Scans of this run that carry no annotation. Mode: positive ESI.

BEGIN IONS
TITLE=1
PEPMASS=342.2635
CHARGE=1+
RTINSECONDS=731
121.0692 19
123.0429 326
140.0572 999
174.8223 15
184.9245 94
203.1637 12
250.0936 16
255.2946 18
271.1861 19
279.1968 32
297.0111 20
301.0122 11
307.2148 47
314.7601 23
320.1929 41
324.2025 43
324.9626 111
333.2603 32
END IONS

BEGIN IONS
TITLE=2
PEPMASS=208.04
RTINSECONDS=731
69.9103 36
88.9083 41
90.0523 60
133.9922 104
144.9507 83
148.1578 146
149.0945 281
151.1085 247
152.0683 231
160.1917 82
162.0095 85
166.1781 80
166.8813 999
180.1166 86
185.0077 307
189.1447 173
189.9393 508
190.9475 194
END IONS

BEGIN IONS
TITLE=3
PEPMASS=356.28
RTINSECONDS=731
121.0954 75
123.0531 999
135.9854 27
139.0174 32
154.1323 140
185.0330 213
203.1130 58
273.2113 28
282.9062 35
290.0075 39
307.0968 31
311.1241 62
315.2071 60
320.1741 40
321.1844 44
325.2747 29
338.0890 85
339.1069 69
END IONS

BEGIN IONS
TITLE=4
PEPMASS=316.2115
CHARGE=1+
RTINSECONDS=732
163.0281 22
167.0904 54
170.9989 149
185.0320 51
210.8939 542
227.1239 85
234.8041 34
239.1576 36
242.1636 35
245.1245 355
253.2118 36
263.0176 635
271.1237 29
279.7417 55
280.3114 75
280.9962 999
298.1374 94
298.9481 190
END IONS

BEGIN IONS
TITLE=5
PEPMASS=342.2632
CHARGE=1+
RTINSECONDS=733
123.0504 346
124.0173 55
140.0103 999
141.1324 272
149.0737 21
184.9823 65
203.2610 25
257.3147 23
279.0534 33
297.0390 25
298.1520 39
301.2845 43
307.2896 31
311.0558 20
322.2397 31
324.3684 20
325.1970 267
326.1605 94
END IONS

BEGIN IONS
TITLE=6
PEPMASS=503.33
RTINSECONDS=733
288.3335 222
289.8954 262
381.4579 296
396.4315 184
405.0799 449
415.0406 368
440.9098 800
450.8855 184
457.1269 273
458.9818 222
467.5221 359
472.3923 999
475.1284 408
478.9138 720
480.7270 635
485.0751 744
493.8211 286
495.4371 587
END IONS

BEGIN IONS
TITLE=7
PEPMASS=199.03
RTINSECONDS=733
66.9910 139
68.9262 343
78.9045 188
80.9225 322
82.9389 639
92.9426 214
95.0520 253
96.9927 808
99.9653 231
106.9561 386
110.9367 245
113.9522 244
120.9723 388
125.0553 210
157.9343 999
163.0197 181
180.1630 186
181.0809 506
END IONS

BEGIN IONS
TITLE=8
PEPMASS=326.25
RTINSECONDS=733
198.1868 28
211.8232 29
213.1609 49
214.1247 23
238.2580 44
249.2866 37
263.2065 95
266.2227 90
269.1556 227
270.2551 445
279.0737 24
281.2318 66
284.9501 213
290.1135 87
294.1184 24
298.0826 30
308.0442 98
309.1667 999
END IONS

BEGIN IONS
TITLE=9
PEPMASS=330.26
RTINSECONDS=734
112.0707 24
133.0602 24
203.0959 16
219.1795 21
246.2570 44
264.2334 313
276.1808 559
277.0728 29
282.1234 106
285.1327 34
288.9760 33
294.2116 999
295.1994 17
309.1821 16
312.1585 990
312.9946 85
321.2212 44
323.9190 15
END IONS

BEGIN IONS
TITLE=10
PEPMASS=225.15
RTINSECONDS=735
107.0344 33
108.8959 236
123.0554 111
137.0418 29
139.0344 90
147.0382 52
149.0343 104
163.0772 40
164.9851 332
167.0637 851
179.0613 72
183.0644 244
183.9117 44
189.0818 85
193.0035 153
207.0877 999
207.9743 36
215.9154 54
END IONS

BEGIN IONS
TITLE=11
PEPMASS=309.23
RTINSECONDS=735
116.9386 498
135.1706 38
174.8955 478
192.9993 113
218.7976 35
229.2015 35
233.0654 179
242.2419 42
251.1689 247
255.0774 42
263.0705 70
270.8948 39
273.1878 128
288.0053 38
290.1700 335
291.2660 999
292.1389 64
293.8932 28
END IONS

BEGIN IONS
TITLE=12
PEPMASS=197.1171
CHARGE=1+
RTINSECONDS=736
106.9561 35
133.0480 29
135.0210 525
137.0127 18
151.0231 14
161.0012 120
176.0710 10
179.0775 999
END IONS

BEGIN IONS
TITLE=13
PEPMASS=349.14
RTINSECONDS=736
195.0596 157
227.0451 290
229.0832 57
233.1683 47
263.2740 69
277.1001 147
281.2505 54
285.0969 86
289.3167 47
291.2603 310
295.2269 240
299.2075 148
303.0566 114
308.0458 79
312.9229 491
330.1191 113
331.0722 999
340.6669 56
END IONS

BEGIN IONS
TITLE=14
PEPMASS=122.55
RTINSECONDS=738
56.9891 477
76.9424 225
78.9799 502
92.9615 180
94.0655 591
94.9535 916
102.0646 937
104.1288 154
105.0672 999
107.8828 315
END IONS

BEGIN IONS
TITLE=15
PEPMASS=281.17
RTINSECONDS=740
153.0834 36
202.9831 53
207.0799 38
209.0034 47
211.2290 19
221.0184 29
225.0513 31
227.1771 144
235.1520 78
237.2315 36
239.2020 39
239.9584 40
245.0798 352
253.2062 36
263.0748 999
264.0511 19
266.2537 24
278.9331 24
END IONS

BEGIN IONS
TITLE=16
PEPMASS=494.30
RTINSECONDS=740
154.9689 310
177.0181 826
199.0523 999
221.0388 817
243.0938 601
265.0067 414
308.7546 159
309.3085 176
330.9592 284
340.3826 129
353.0455 259
406.0435 127
428.2106 117
450.1516 171
463.1632 131
472.1050 265
475.7224 135
476.5050 172
END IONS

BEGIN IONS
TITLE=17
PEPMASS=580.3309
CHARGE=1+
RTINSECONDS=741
185.1069 133
249.2464 299
273.1447 258
374.0915 248
383.1555 132
427.0386 181
453.3850 298
479.6585 338
480.9584 811
516.9708 270
523.3264 252
544.6141 194
545.1483 264
548.9565 462
557.8895 621
562.6240 999
563.1981 329
572.2491 277
END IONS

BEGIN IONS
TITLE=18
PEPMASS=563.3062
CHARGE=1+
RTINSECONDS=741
186.8434 70
264.7777 60
327.1651 135
330.2483 61
344.2426 62
357.1252 69
411.1486 104
432.0359 75
501.1165 78
509.4581 303
511.1855 160
516.9912 650
525.0746 162
526.9873 477
536.5901 188
544.5452 566
545.3751 999
553.7360 117
END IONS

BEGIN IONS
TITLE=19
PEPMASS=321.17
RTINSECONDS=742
152.9685 52
156.1375 130
158.8993 36
179.0888 27
190.8231 46
193.0805 88
229.2388 34
233.1735 150
251.0305 55
261.1388 75
263.9659 45
273.1528 26
274.9908 43
277.1564 39
279.1057 819
285.3142 170
293.0457 29
303.1933 999
END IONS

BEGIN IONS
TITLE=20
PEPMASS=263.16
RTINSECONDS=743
120.8805 29
135.1526 28
147.1214 30
160.8604 55
163.1200 60
177.1057 27
185.0328 27
189.1598 32
199.1586 110
203.0778 47
209.0781 81
213.0457 24
216.9688 131
219.0132 31
221.0362 58
227.0419 219
234.8582 26
245.0923 999
END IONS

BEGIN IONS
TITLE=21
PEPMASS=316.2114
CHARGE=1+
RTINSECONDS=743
126.8521 34
144.1434 47
172.0548 205
174.2009 34
210.9469 77
212.0598 246
220.8989 44
228.2387 113
246.1904 384
264.0603 683
271.1211 102
278.8123 57
280.9469 143
281.9582 708
287.1243 92
296.3307 53
299.2242 999
299.9110 65
END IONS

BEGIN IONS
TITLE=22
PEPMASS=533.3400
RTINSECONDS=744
177.0947 24
221.2034 22
251.7783 31
382.8723 22
424.8432 30
427.7314 33
453.1801 25
470.1037 23
480.5836 32
497.2115 32
498.2029 23
502.8379 202
515.0904 36
515.6811 40
516.1859 239
516.8326 26
524.6564 999
525.3695 136
END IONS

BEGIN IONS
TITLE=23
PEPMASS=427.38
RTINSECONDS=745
129.0507 242
130.8652 44
149.0135 49
209.2046 68
211.1592 39
251.0135 35
267.1306 31
268.9004 999
287.0174 523
300.9211 46
351.3359 30
371.3894 36
391.2027 106
391.8563 34
409.1132 355
409.7386 45
410.3774 30
418.3413 34
END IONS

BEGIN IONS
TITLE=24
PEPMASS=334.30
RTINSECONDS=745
114.0473 16
116.0153 11
138.0853 17
156.2025 131
174.1229 999
288.1381 11
288.7832 18
307.1159 20
316.2303 107
317.1756 31
END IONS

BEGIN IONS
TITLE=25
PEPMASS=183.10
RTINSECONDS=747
98.9843 30
118.9690 14
122.9963 47
126.9044 181
141.8540 111
147.0212 15
154.9736 999
164.9749 412
END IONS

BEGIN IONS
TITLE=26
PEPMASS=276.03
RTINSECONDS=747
117.9767 35
121.9543 33
148.0921 28
158.8708 33
173.0116 31
175.2070 29
186.1619 42
189.8876 89
204.1783 101
215.0607 364
216.0777 269
226.1383 47
232.0697 60
233.7617 76
234.8979 999
238.1142 80
258.1636 236
259.1259 111
END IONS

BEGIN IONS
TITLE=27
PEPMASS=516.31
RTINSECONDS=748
175.1439 181
177.0237 999
199.1012 846
220.9892 993
243.0467 706
265.1423 780
283.1291 282
286.9561 187
327.3055 147
350.9695 129
352.9256 127
397.1454 224
441.0507 280
462.9211 138
472.2885 503
494.0463 253
503.3117 148
503.9608 149
END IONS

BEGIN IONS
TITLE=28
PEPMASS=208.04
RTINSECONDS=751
149.1371 364
149.9627 62
150.9620 65
152.0316 143
162.0904 145
163.0549 579
164.0645 90
165.1170 88
166.9202 999
171.8855 80
177.0963 168
177.9881 161
179.9289 122
185.0179 118
190.1247 493
190.7921 142
195.1925 110
198.9975 595
END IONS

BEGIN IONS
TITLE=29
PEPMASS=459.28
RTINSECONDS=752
173.0368 11
233.1380 143
300.2596 18
304.1223 77
328.0031 621
384.8509 13
413.1194 29
423.2116 97
440.3143 14
441.1920 999
441.7366 17
442.2701 17
450.3595 20
END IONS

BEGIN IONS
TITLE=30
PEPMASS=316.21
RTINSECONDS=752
130.9879 54
135.0497 37
152.9553 36
170.9620 277
190.8674 30
210.9578 157
239.0715 43
242.0599 39
245.0647 260
253.1036 999
263.0728 210
270.3268 54
271.0675 30
273.1923 41
279.7912 57
280.9315 518
298.2036 113
298.9533 77
END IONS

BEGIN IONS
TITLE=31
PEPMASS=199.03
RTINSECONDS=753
68.8964 375
72.0017 187
78.9713 191
80.9116 545
82.9455 884
92.9007 410
94.8966 392
96.9588 916
99.8852 310
106.9447 434
111.0588 323
114.0229 286
121.0397 510
125.0091 193
128.0946 188
157.9108 999
163.0547 253
181.0608 450
END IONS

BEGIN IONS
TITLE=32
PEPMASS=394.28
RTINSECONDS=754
236.2009 155
255.9539 88
269.1797 508
284.0648 100
313.1132 72
316.2318 479
317.0332 81
321.2848 87
323.2314 77
327.2606 92
330.2146 73
334.2144 999
349.1165 165
350.0948 92
352.9889 265
358.1851 265
376.2175 617
385.3849 110
END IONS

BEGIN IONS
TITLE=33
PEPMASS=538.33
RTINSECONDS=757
154.9881 95
177.1358 410
199.1742 496
220.1443 93
221.0145 999
243.0823 838
265.1595 460
283.2310 168
287.0326 163
327.2309 171
331.0181 62
353.0587 234
375.2104 177
485.1737 108
488.7469 83
494.1086 380
515.9441 220
516.4582 139
END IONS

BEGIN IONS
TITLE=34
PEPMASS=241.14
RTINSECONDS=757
78.8754 26
80.9909 17
90.9305 11
92.9607 64
98.8579 30
106.8609 15
120.9618 403
131.0025 28
138.9764 275
149.0062 100
167.0394 999
185.0111 42
222.9986 25
END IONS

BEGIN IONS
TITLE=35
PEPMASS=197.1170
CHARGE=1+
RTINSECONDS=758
83.0537 17
106.9415 55
108.9406 35
111.0755 49
125.0459 42
127.0882 22
133.0254 46
135.0062 602
136.9989 23
139.1026 21
150.9906 33
153.0877 22
154.9716 373
155.9443 25
161.0554 145
169.0815 27
175.8637 17
179.0555 999
END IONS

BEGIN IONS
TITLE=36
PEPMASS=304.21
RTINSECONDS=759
136.1393 12
228.0722 26
241.1532 999
255.1393 20
262.8438 78
269.1866 109
269.7302 27
286.1339 112
286.8833 102
END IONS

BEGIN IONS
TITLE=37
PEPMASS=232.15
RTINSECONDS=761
106.8923 999
161.0733 13
169.9903 461
174.1465 48
186.0995 17
187.1821 52
190.2018 27
191.0313 36
214.0587 25
214.9258 20
219.1144 18
220.0674 32
223.0773 17
END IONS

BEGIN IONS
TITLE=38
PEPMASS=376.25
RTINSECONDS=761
128.9457 658
145.1098 285
157.1009 366
169.1054 201
171.0314 475
185.1321 327
195.2020 274
197.1831 353
215.1149 288
221.1539 286
263.1322 456
281.1624 396
298.1434 287
299.2954 680
316.2628 389
331.0765 221
358.2493 999
358.9421 189
END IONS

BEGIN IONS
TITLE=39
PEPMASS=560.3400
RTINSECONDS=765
176.9407 295
198.9698 720
221.0511 999
243.1302 959
265.0766 618
287.0779 247
353.3041 246
396.8103 259
441.2379 154
473.6519 160
479.2794 105
490.0466 155
516.2336 592
529.2040 126
538.3548 255
541.7885 145
542.5112 227
550.5266 146
END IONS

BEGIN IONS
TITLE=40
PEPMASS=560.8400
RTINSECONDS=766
176.9903 734
199.1788 439
221.1474 683
243.1291 999
264.8426 246
286.7948 146
309.2627 258
327.1068 97
331.2920 111
353.0035 131
396.9668 193
441.1919 219
472.7869 90
506.7862 84
516.1475 308
516.7268 169
538.1627 291
539.0583 243
END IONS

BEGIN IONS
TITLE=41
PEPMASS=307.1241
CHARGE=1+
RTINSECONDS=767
90.9968 26
139.0907 27
182.9506 400
183.9689 29
184.9385 999
185.9896 79
196.9546 50
262.0299 148
263.0787 141
271.1399 40
275.1039 94
277.0942 938
278.0736 161
289.0700 115
290.0300 36
END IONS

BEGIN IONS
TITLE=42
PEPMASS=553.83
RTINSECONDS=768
206.1621 585
221.1302 665
251.1958 999
280.3363 598
283.0804 418
367.1229 504
415.1561 596
427.0818 520
440.9732 519
459.5247 595
474.2563 512
506.9499 850
509.6834 685
517.2868 833
517.9219 562
535.2555 987
536.2908 748
544.8453 551
END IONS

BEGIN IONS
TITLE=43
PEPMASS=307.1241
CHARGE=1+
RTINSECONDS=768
90.9483 36
138.9151 31
182.9874 349
184.0309 52
184.9349 999
186.0101 213
197.0330 91
198.1136 25
200.9910 27
229.0455 25
262.0980 105
263.1372 175
264.0965 34
275.2092 104
276.1635 39
277.1269 939
278.1497 268
290.0266 42
END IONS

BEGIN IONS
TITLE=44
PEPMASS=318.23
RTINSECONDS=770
170.9575 96
173.0900 27
175.2279 30
193.1191 42
208.2200 30
210.1535 58
211.0036 999
247.1020 44
255.0498 120
259.9413 28
262.1825 56
264.9984 383
272.2403 31
273.2287 55
282.9221 321
299.8252 97
300.3261 194
301.0036 92
END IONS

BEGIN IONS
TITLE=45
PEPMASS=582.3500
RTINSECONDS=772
177.0854 338
198.9899 616
221.1557 999
239.1835 165
243.1900 295
264.0336 164
265.0017 711
327.2130 160
331.0331 281
353.0026 180
421.5119 232
440.7896 238
507.5254 245
538.3867 769
551.0832 270
560.1117 466
564.2805 313
573.4282 195
END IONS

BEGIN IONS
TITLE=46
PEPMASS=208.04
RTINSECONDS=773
81.8724 21
105.1155 21
111.0322 28
125.8947 111
132.0344 31
147.9993 84
148.9881 233
152.1243 32
158.0319 24
162.0826 103
163.1397 158
164.0648 35
166.8805 999
171.9735 66
187.1100 371
190.0392 255
192.0778 60
195.8373 66
END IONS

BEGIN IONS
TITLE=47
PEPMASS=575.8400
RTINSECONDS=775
191.0306 247
207.0346 215
220.9929 520
243.0910 402
250.7243 243
338.7559 364
353.1967 223
475.7948 315
503.4215 235
506.1415 247
516.2741 380
516.8148 226
531.6047 413
532.2004 371
554.3915 493
557.2339 999
558.3223 749
566.2579 310
END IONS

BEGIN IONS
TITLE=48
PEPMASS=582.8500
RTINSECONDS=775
177.1065 599
199.0426 606
199.7834 327
221.0952 644
242.9578 999
265.0632 652
308.8054 101
353.0577 230
353.7555 107
397.4603 256
438.3881 127
441.1135 129
484.8756 156
532.9128 163
538.1904 344
539.0819 104
553.1346 129
560.2003 220
END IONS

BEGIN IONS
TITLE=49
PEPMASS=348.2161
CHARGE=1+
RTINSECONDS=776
161.0307 106
168.9954 160
182.9870 248
185.0212 256
187.0460 232
197.0719 86
199.0651 148
201.0560 85
205.1298 588
209.1218 187
227.1082 454
245.1262 619
263.1831 220
277.1823 87
295.0909 111
312.2175 156
313.1164 248
330.2305 999
END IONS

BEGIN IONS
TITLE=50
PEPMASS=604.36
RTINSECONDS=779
176.9519 484
198.9517 599
221.0251 999
242.0253 279
243.1522 661
264.8394 598
286.8640 359
353.1211 379
438.9406 832
440.2510 318
482.4129 190
516.4169 323
528.6342 211
551.3174 202
560.1202 971
572.3221 248
582.1221 225
586.2621 570
END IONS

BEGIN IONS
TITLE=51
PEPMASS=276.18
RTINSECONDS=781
204.0230 12
216.1824 37
231.1838 24
233.0108 20
234.8365 235
241.1029 569
246.1612 10
252.9753 19
258.0382 52
258.9673 999
266.8142 37
END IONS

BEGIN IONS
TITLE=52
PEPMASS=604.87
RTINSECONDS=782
199.1154 173
220.9924 999
265.1873 413
308.7636 79
331.2859 195
397.2695 123
411.3244 91
439.1471 89
441.0163 106
459.1326 96
484.9567 95
494.2668 65
529.3830 67
568.0192 65
575.4296 94
582.3145 334
586.1478 67
586.6556 71
END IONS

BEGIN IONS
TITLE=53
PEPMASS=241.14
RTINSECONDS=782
80.8703 12
92.9236 70
98.9884 11
106.9880 14
121.0130 423
131.1062 13
138.9830 332
148.9789 177
151.1056 13
167.0242 999
185.0129 44
220.0130 10
222.9712 56
END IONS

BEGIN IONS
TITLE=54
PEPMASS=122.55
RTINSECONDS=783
67.0339 149
81.1134 92
94.8695 999
103.9167 24
105.0103 429
106.0275 162
107.8991 536
116.0833 24
116.9740 252
END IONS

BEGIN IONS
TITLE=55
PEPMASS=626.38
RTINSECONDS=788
221.0821 977
242.9365 282
265.1736 447
286.0733 241
327.2950 230
353.1726 331
374.9699 507
397.0715 410
441.3293 250
473.8462 201
516.3091 211
531.3821 226
544.7595 387
582.3279 229
590.8221 256
608.2039 999
609.0106 345
614.8911 268
END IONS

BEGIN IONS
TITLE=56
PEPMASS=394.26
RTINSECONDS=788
183.0210 15
187.0439 12
211.1608 14
221.1624 16
238.9816 13
263.1764 23
271.2856 15
281.2726 39
284.1645 12
289.1237 12
299.1619 131
316.1613 945
317.1060 39
334.1791 17
358.2936 50
376.1832 999
377.0004 21
END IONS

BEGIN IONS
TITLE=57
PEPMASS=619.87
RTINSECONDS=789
221.0537 999
265.3178 355
325.8535 318
341.1001 485
414.7598 423
419.2161 339
491.7549 318
492.6559 328
500.2379 323
553.7008 470
565.9182 891
566.5228 868
568.7275 550
573.2454 337
597.7833 323
599.0368 395
601.0593 601
603.5314 583
END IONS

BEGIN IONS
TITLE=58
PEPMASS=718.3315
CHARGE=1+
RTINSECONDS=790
249.2872 424
267.2931 532
347.1127 137
347.9776 216
383.2478 592
463.4963 570
535.4167 46
581.0510 120
595.4119 288
608.4811 162
655.5883 225
658.3640 106
672.7077 368
680.6672 181
683.0583 641
683.7281 580
699.9681 999
END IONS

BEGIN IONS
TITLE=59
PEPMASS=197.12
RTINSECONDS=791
93.0325 13
106.9798 24
120.9027 15
133.0027 29
135.0099 507
151.0584 22
155.9208 21
160.9657 119
176.1335 40
179.0658 999
185.1225 13
END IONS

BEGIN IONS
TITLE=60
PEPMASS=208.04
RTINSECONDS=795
124.0913 83
126.9793 75
131.0965 108
135.9701 95
138.1740 119
149.1280 513
150.0563 72
163.1189 151
166.0618 312
166.8957 931
168.1317 106
169.8894 72
179.9810 234
184.8713 419
186.9868 999
189.9386 646
190.9486 173
199.1480 294
END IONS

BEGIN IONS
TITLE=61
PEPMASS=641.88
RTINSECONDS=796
191.1059 311
282.1971 220
308.9830 339
357.2006 244
379.4156 264
402.2897 279
407.1095 339
413.0681 289
469.0675 345
499.0145 332
509.2977 192
515.6532 300
523.1754 213
550.4035 274
605.2810 174
623.2064 999
623.7633 195
624.3848 453
END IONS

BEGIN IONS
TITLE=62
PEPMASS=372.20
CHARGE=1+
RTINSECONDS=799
129.0705 84
146.9798 76
197.1501 30
224.9835 415
258.9474 271
260.0129 48
267.0031 999
291.2822 32
293.0743 39
294.1165 42
309.0918 48
313.9542 26
319.2397 49
321.2820 29
336.1381 38
353.3670 49
354.2481 70
355.2562 70
END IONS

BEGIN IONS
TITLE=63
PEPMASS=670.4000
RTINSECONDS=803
199.1194 146
309.1267 350
396.9491 112
484.0315 210
485.1004 998
493.2502 215
502.9775 640
595.5285 79
597.8071 292
603.9894 175
616.2411 630
621.2021 202
626.1898 327
634.0272 168
635.1761 229
648.0704 999
652.2015 745
653.2001 260
END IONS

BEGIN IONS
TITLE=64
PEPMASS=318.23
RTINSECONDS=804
130.8867 250
171.0433 106
195.1118 41
197.2110 101
241.9718 87
247.0260 343
252.2041 132
258.8622 26
261.9832 64
265.1185 446
270.2433 29
273.2272 143
274.1992 58
277.1158 52
282.1813 241
282.9418 999
300.1334 253
301.1337 119
END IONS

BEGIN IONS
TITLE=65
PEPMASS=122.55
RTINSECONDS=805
79.0833 52
87.8747 301
94.0863 248
94.9997 311
102.0525 999
105.0123 447
107.9994 708
110.0781 336
110.8653 504
END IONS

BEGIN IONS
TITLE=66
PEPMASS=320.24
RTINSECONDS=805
155.0191 71
173.0087 999
186.1527 40
212.9607 721
228.1197 65
234.2281 64
235.9362 49
249.0739 130
257.0472 42
265.1008 42
266.9947 510
276.0705 63
279.3023 43
284.2491 58
284.9845 535
302.0845 365
303.1346 82
311.2695 194
END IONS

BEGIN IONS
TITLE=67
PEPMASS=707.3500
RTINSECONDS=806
358.2331 156
383.1744 824
393.1229 369
440.2040 108
511.3495 144
528.2987 70
565.8624 79
583.2912 116
607.3093 211
608.9671 70
650.6915 104
663.2919 94
668.6759 119
669.7119 673
671.1777 199
688.6731 999
689.3839 390
690.3976 142
END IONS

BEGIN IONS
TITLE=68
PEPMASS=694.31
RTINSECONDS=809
260.0708 30
262.2335 52
281.1386 33
299.1575 162
316.1765 999
316.9608 32
358.2342 86
376.2030 550
566.1886 34
584.0240 345
602.3664 23
620.5617 37
632.7546 37
642.3150 22
657.9655 47
675.9326 45
676.4933 49
677.4783 28
END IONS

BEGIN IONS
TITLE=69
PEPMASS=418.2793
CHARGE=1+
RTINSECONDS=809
217.0536 113
267.0290 201
276.2655 111
277.1548 103
337.0759 265
347.1012 380
355.2534 251
357.1002 97
360.1994 129
364.6941 323
365.2927 911
373.0726 188
383.1004 999
386.2828 101
398.3516 99
399.9620 583
400.7595 402
409.2326 221
END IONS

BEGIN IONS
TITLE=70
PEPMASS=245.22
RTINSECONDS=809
112.9516 25
145.0773 19
147.0685 22
163.9851 27
165.0428 24
167.0578 27
171.2065 18
174.9376 26
187.0974 106
190.9945 27
199.1696 58
200.0831 999
204.0853 45
209.0480 118
213.0443 24
217.0423 28
226.9954 254
233.2897 122
END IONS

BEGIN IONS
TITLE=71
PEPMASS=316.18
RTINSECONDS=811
186.0598 129
193.9689 87
206.8723 52
221.1140 65
238.9977 999
240.1405 101
240.8990 169
242.0379 321
261.0603 100
273.1301 59
277.8716 52
280.1235 186
280.9706 46
295.0029 86
298.1282 721
298.8366 903
300.2934 47
306.9358 295
END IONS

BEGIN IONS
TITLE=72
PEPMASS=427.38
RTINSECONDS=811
129.0086 464
269.0186 999
275.2400 73
287.0571 778
301.1272 65
315.2086 109
319.2355 69
367.2834 54
373.0703 148
377.3378 110
381.0883 145
382.0628 50
389.0508 178
390.9012 132
392.1298 58
408.3575 63
409.1114 417
409.7271 65
END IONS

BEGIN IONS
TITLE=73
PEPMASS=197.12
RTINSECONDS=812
106.9159 22
121.1266 11
132.8458 24
134.9998 508
137.0506 23
141.0108 11
150.9833 21
155.0286 20
155.8768 26
161.0132 140
169.0058 12
175.9541 80
178.0063 16
178.9789 999
184.8794 36
END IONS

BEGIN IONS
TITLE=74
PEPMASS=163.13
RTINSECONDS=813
72.9118 13
84.9570 17
88.9246 323
91.0535 102
100.9110 37
103.9696 34
104.9526 15
106.9415 999
116.8730 41
119.0130 17
120.9824 143
132.9412 12
135.0528 111
142.0112 24
144.9856 218
END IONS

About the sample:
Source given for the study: sea water
Instrument: TSQ Vantage (Thermo Scientific)
Method: reverse phase LC, TSQ Vantage SRM, ESI
Material: surface seawater
Setting: coastal bay, surface water
Data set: MetaboLights MTBLS293 - GNPS Metabolites from surface seawater collected in Narragansett Bay
Keywords: sea water
Repository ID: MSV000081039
